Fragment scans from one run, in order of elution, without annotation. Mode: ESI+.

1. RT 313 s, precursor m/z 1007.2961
big peaks [over 50%]: 226.1188 183.1478
mid-size peaks [10 to 50%]: 211.1447 436.2614 354.1739 198.1246 268.1735 245.1285 453.2433 231.1200 261.1261 205.1203 227.1208 282.1796 344.1875 578.2910 228.1379 169.1320 197.1262 325.2290 212.1497 572.8248

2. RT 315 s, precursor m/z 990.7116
big peaks [over 50%]: 226.1186 183.1497
mid-size peaks [10 to 50%]: 436.2579 197.1261 327.1633 226.1527 211.1460 323.1695 198.1242 354.1784 169.1318 227.1233 396.2252 697.3773 753.4393 511.2829 115.0878 666.3494 507.2262 340.1691 598.3054 420.2325

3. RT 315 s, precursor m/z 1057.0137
big peaks [over 50%]: 226.1172
mid-size peaks [10 to 50%]: 183.1474 211.1414 197.1245 203.1203 212.1382 436.2552 624.3635 453.2425 217.1302 110.0724 862.4778 598.2985 198.1218 310.2130 426.2330 339.2374 511.2940 184.1515 408.2607 354.1741 525.3394

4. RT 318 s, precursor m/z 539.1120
big peaks [over 50%]: 539.1097
mid-size peaks [10 to 50%]: 480.0928 537.0959
small peaks [up to 10%]: 481.0951 483.1118 247.1771 350.9797 372.4439 425.9526 374.0737 273.9496 254.9970 369.0562 509.1022 422.1216 149.0121 312.0119 523.0647 308.9673 237.0802 172.0276 337.1041

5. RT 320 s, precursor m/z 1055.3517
big peaks [over 50%]: 226.1194 203.1206
mid-size peaks [10 to 50%]: 183.1484 354.1800 511.2841 155.1174 323.1742 211.1431 436.2504 507.2203 198.1269 572.3216 453.2484 440.2489 257.1316 339.2070 309.1553 508.2247 280.1668 362.2289 697.3715 197.1349

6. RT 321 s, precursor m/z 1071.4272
big peaks [over 50%]: 226.1204
mid-size peaks [10 to 50%]: 183.1484 211.1451 197.1283 198.1220 110.0696 624.3779 354.1779 598.3022 436.2592 261.1192 323.1629 453.2518 217.1351 862.4694 697.3584 566.3266 339.2015 661.3696 379.2273 282.1822 268.1690

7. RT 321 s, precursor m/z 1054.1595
big peaks [over 50%]: 226.1161 211.1432
mid-size peaks [10 to 50%]: 183.1489 197.1294 231.1192 440.2441 203.1217 323.1748 624.3787 339.2015 436.2559 159.0930 261.1238 198.1259 252.1112 226.1517 947.5381 200.1394 525.3405 354.1777 946.5554 661.3715

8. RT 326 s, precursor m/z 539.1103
big peaks [over 50%]: 539.1094
mid-size peaks [10 to 50%]: 480.0969 354.9706
small peaks [up to 10%]: 465.0930 537.0963 452.0705 420.2003 251.9445 453.1111 434.4599 256.9745 348.0470 441.9173 310.9416 131.0015 236.9644 233.0323 343.0221 250.9361 252.9578 422.1006 258.0637

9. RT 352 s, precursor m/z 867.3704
big peaks [over 50%]: 453.1664
mid-size peaks [10 to 50%]: 454.1681 455.1658

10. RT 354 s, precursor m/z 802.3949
big peaks [over 50%]: 337.2737
mid-size peaks [10 to 50%]: 220.0359 338.2771 184.0684
small peaks [up to 10%]: 437.1934 466.1324 556.2983 744.9802 617.5109 450.7589 535.6061 221.0355 372.1046 338.3263 448.1228 605.2986

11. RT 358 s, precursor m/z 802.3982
big peaks [over 50%]: 337.2750 556.3011
mid-size peaks [10 to 50%]: 557.3075 538.2925 338.2769 220.0399 188.1003 558.3063 294.0677
small peaks [up to 10%]: 268.0639 140.0677 134.1034 586.3133 339.2853 106.0688 622.3547 368.1538 604.3401 784.3932 152.0687 587.3211 766.3774

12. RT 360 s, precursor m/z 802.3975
big peaks [over 50%]: 337.2734 556.3019
mid-size peaks [10 to 50%]: 557.3041 538.2979 338.2804 339.2785
small peaks [up to 10%]: 170.0799 802.3944 140.0769 152.0669 350.1457 568.2958 558.3114 294.0805 586.3102 180.1002 587.3206 188.0983 107.0689 276.0601 180.9308 330.0080

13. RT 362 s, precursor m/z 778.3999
big peaks [over 50%]: 313.2750
mid-size peaks [10 to 50%]: 220.0385 268.0591 314.2796 315.2820
small peaks [up to 10%]: 250.0472 239.2450 370.9194 156.0150 190.9614 341.0711 188.0970 484.8925 719.0472 603.0690 658.9379 509.0235 466.1383 295.1803 539.7653 664.9208 131.0007

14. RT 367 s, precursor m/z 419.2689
big peaks [over 50%]: 265.1327
mid-size peaks [10 to 50%]: 247.1224 229.1133 283.1455
small peaks [up to 10%]: 211.0990 248.1223 266.1341

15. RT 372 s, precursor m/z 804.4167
big peaks [over 50%]: 339.2904
mid-size peaks [10 to 50%]: 341.3011 340.2939 220.0377 606.3399
small peaks [up to 10%]: 337.2693 362.9858 558.3299 452.6801 588.1519 438.0914 449.9857 468.1288 188.0880 205.1199 428.1073 214.8784 321.0558 493.7949 608.2139 530.1855 661.0817

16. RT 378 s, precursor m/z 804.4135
big peaks [over 50%]: 339.2865 558.3168
mid-size peaks [10 to 50%]: 540.3085 588.3282 340.2911 560.3187 188.0896 220.0337 350.1452 559.3200 184.0744
small peaks [up to 10%]: 549.1207 341.2945 391.1910 170.0795 140.0662 606.3375 700.9432 804.4029 531.3030 104.1097 365.9518

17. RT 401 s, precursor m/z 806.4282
big peaks [over 50%]: 341.3046 560.3334
mid-size peaks [10 to 50%]: 561.3355 342.3104 542.3230 543.3273 152.0678 140.0734 220.0330 608.3516 590.3440
small peaks [up to 10%]: 188.0925 184.0726 806.4319 134.0657 343.3109 770.4241 197.1039 691.0229 560.4078 120.0801 115.9646

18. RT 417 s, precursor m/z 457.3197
big peaks [over 50%]: 275.1522
mid-size peaks [10 to 50%]: 293.1626 257.1417
small peaks [up to 10%]: 239.1304 276.1560 277.1853 294.1689 311.1732

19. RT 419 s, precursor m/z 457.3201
big peaks [over 50%]: 275.1522
mid-size peaks [10 to 50%]: 293.1636 257.1411 239.1323
small peaks [up to 10%]: 276.1594 294.1648 311.1717 277.1869

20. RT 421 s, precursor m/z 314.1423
big peaks [over 50%]: 275.1533
mid-size peaks [10 to 50%]: 293.1628 149.0598
small peaks [up to 10%]: 105.0337 294.1784 258.1456 257.1464 240.1304 311.1771 150.0597 228.1219 116.9865 165.1290 227.1403 248.9141 97.0299 187.1026 223.0377 235.0667 213.0828 156.9836 184.8630

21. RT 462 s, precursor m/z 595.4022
big peaks [over 50%]: 335.1889 317.1789
mid-size peaks [10 to 50%]: 336.1921 318.1823

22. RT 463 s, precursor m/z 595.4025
big peaks [over 50%]: 335.1893 317.1794
mid-size peaks [10 to 50%]: 336.1938 318.1805
small peaks [up to 10%]: 353.2037

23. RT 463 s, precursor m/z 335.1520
big peaks [over 50%]: 317.1809
mid-size peaks [10 to 50%]: 170.9944 174.9901 140.9812 146.9954 189.0033 149.0587 318.1745 131.0013 333.1519 227.0591 201.0046 143.0022 255.0826 155.0362 245.1042 332.1320 105.0433 163.9903 209.0055 158.9949 279.0900

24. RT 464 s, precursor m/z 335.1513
big peaks [over 50%]: 317.1788
mid-size peaks [10 to 50%]: 318.1789 189.0041 140.9877 150.0617 177.0190 331.1368 167.0002 333.1461 134.9948 167.0244 154.9994 161.0140 154.9621 225.0455 281.0915 142.9782 185.0136 201.0037 203.0592 175.0225 170.9927

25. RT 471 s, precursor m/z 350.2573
big peaks [over 50%]: 331.2164
mid-size peaks [10 to 50%]: 313.2081 149.0120 223.0519 167.0222 313.2703 131.0032 295.1957 112.0262
small peaks [up to 10%]: 314.2065 329.2133 103.0218 314.2353 151.0278 185.0164 225.0493 331.2579 95.0823 303.1847 319.1033 123.1215 211.0458

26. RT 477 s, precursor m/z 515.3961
big peaks [over 50%]: 231.1430 331.2176 223.0494 313.2031
mid-size peaks [10 to 50%]: 387.2384 350.2570 167.0215 350.7555 405.2537 149.0149 112.0297 295.1974 351.2603 240.1475 349.2266 332.2186 313.2780 131.0005
small peaks [up to 10%]: 406.2547 231.2597 185.0356 224.0556

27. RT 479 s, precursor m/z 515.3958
big peaks [over 50%]: 223.0501 331.2141 350.2562 387.2444 231.1423
mid-size peaks [10 to 50%]: 313.2063 167.0224 405.2540 350.7576 295.1933 351.2600 240.1497 313.2687 149.0114 112.0292 130.9996 349.2301 167.0453
small peaks [up to 10%]: 239.2302 239.2689 332.2214 406.2591

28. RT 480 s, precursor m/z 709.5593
big peaks [over 50%]: 353.2665 379.2825
mid-size peaks [10 to 50%]: 380.2859 354.2686
small peaks [up to 10%]: 363.2648

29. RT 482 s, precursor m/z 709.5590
big peaks [over 50%]: 353.2658 379.2828
mid-size peaks [10 to 50%]: 380.2887 354.2698
small peaks [up to 10%]: 184.0743

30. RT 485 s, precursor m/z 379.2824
big peaks [over 50%]: 379.2835
mid-size peaks [10 to 50%]: 189.0041 185.0010 170.9966 215.0209 205.0118 190.9975
small peaks [up to 10%]: 201.0100 239.0503 207.0191 334.1308 223.0281 136.9954 337.2138 287.1076 203.0692 197.0232 207.0514 188.0080 159.9667 139.0699 153.0276

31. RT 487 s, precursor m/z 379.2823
big peaks [over 50%]: 379.2820
mid-size peaks [10 to 50%]: 140.9861 337.2048
small peaks [up to 10%]: 190.0105 170.9976 340.2177 167.0021 211.0801 173.1380 189.0063 242.0765 205.0211 199.0242 144.0038 121.1032 203.0202 352.1676 213.0590 377.2729 188.9671 156.9773 170.9717

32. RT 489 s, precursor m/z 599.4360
big peaks [over 50%]: 337.2056
mid-size peaks [10 to 50%]: 319.1960 355.2172 338.2107
small peaks [up to 10%]: 339.2346

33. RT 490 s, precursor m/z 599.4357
big peaks [over 50%]: 337.2063
mid-size peaks [10 to 50%]: 319.1950 338.2084 355.2145
small peaks [up to 10%]: 356.2192 320.1963

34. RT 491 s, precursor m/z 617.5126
big peaks [over 50%]: 617.5112 335.1686 337.1689
mid-size peaks [10 to 50%]: 334.1669 339.1621 540.0066 353.1852 205.0195 558.0162 191.0010 336.1685 174.9900 338.1728 352.1772 339.2181 203.0219 455.9892
small peaks [up to 10%]: 239.0608 227.0603 333.1512 189.0067 331.9585

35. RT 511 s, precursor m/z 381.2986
big peaks [over 50%]: 189.0064 185.0099 174.9912 203.0199 199.0268
mid-size peaks [10 to 50%]: 170.9958 153.0220 167.0352 156.9802 157.0161 181.0498 130.9990 171.0386 187.0068 149.0099 140.9837 151.0076 191.0052 195.0695 161.0121 201.0085 217.0410

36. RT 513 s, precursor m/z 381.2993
big peaks [over 50%]: 189.0060 185.0107 174.9900
mid-size peaks [10 to 50%]: 203.0228 191.0016 199.0272 170.9974 181.0525 153.0220 176.9867 167.0366 195.0679 171.0307 149.0121 130.9995 140.9865 143.0010 156.9824 159.0083 157.0136 187.0056 217.0392

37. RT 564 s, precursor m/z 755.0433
big peaks [over 50%]: 184.0742
mid-size peaks [10 to 50%]: 447.2977 617.5164 505.3425 175.1341 363.2849 389.2513
small peaks [up to 10%]: 563.3829 124.9995 364.2929 392.2974 367.3167 680.4642 255.1609 239.2400 737.5053 682.5692 232.1829 621.4405 117.0685 97.0680 233.1749

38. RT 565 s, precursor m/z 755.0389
big peaks [over 50%]: 184.0741
mid-size peaks [10 to 50%]: 363.2909 447.2995 617.5103 621.4150 679.4692
small peaks [up to 10%]: 185.0796 364.2980 361.2731 737.5037 503.3207 390.2689 87.0452 204.1806 389.2497 392.2833 307.3032 371.2456 365.2945 149.1320 366.3065 186.1225

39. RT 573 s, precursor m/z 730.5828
big peaks [over 50%]: 184.0751
mid-size peaks [10 to 50%]: 337.2743 727.9713 367.3220 728.4694 339.2856 727.4801
small peaks [up to 10%]: 153.1304 185.0774 307.3095 392.2895 97.0647 115.0766 713.5751 338.2789 341.3252

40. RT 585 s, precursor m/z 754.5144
big peaks [over 50%]: 475.2848 417.2474 157.1232 591.3782 184.0734 363.2994 649.4172 203.1287 367.3190 533.3396 708.4583
mid-size peaks [10 to 50%]: 359.2047 390.2818 233.1772 707.4533 592.3952 360.2033 163.1471 476.2873 631.3992 435.2896 341.2000

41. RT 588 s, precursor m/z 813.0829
big peaks [over 50%]: 184.0733
mid-size peaks [10 to 50%]: 563.3790 621.4237 175.1356 447.2967 679.4607 186.1227 233.1784
small peaks [up to 10%]: 737.5126 505.3367 680.4672 157.1209 331.2104 795.5524 445.2717 99.0838 561.3594 135.1187 158.1294 680.5196 215.1634 159.1497

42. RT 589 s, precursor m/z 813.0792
big peaks [over 50%]: 184.0752
mid-size peaks [10 to 50%]: 175.1315 447.2935 505.3390 448.3101 506.3514 233.1760 563.3677 389.2541
small peaks [up to 10%]: 679.4685 680.4480 86.0956 796.5607 371.2365 156.0686 737.5015 627.5386 369.1726 108.0860 186.1204 185.1174 102.0953

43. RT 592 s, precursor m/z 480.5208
big peaks [over 50%]: 480.5139
mid-size peaks [10 to 50%]: 256.2653 109.0992
small peaks [up to 10%]: 284.2997 228.2298 196.1749 121.1030 337.2791 370.3195 163.1152 211.0849 164.9544 338.2773 253.0528 283.2667 223.1419

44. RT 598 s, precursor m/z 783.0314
big peaks [over 50%]: 184.0735
mid-size peaks [10 to 50%]: 475.2928
small peaks [up to 10%]: 781.1876 357.0690 233.1790 203.1263 389.3024 591.3717 417.2508 125.0014 765.5170 157.1215 115.0724 355.0774 357.0998

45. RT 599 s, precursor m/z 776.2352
big peaks [over 50%]: 355.0708
mid-size peaks [10 to 50%]: 299.0611 359.0307 371.1020 223.0644 356.0685 429.0897 300.0673 225.0414 281.0488 167.0591 373.0828 360.0305
small peaks [up to 10%]: 357.0680 372.1022 285.0114 301.0671 358.0723 445.1166 268.9749 430.0866 374.0742

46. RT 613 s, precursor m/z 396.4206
big peaks [over 50%]: 396.4235
mid-size peaks [10 to 50%]: 200.1992 172.1705 256.2607
small peaks [up to 10%]: 228.2334 394.3597 147.1232 134.1033 170.9926 196.1278 379.3486 186.1862 217.0324 193.0476 144.1301 174.9897 214.0457

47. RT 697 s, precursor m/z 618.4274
big peaks [over 50%]: 540.0121 477.9861 102.9825
mid-size peaks [10 to 50%]: 136.0853 265.1884 447.2536 285.9826 331.9697 413.9750

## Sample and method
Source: Homo sapiens
Instrument: maXis
Study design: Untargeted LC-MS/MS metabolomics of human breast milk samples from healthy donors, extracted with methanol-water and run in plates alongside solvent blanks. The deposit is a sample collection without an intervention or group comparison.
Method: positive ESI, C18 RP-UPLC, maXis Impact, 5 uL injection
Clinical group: healthy
Extract: methanol-water (4:1)
Material: breast milk
Accession: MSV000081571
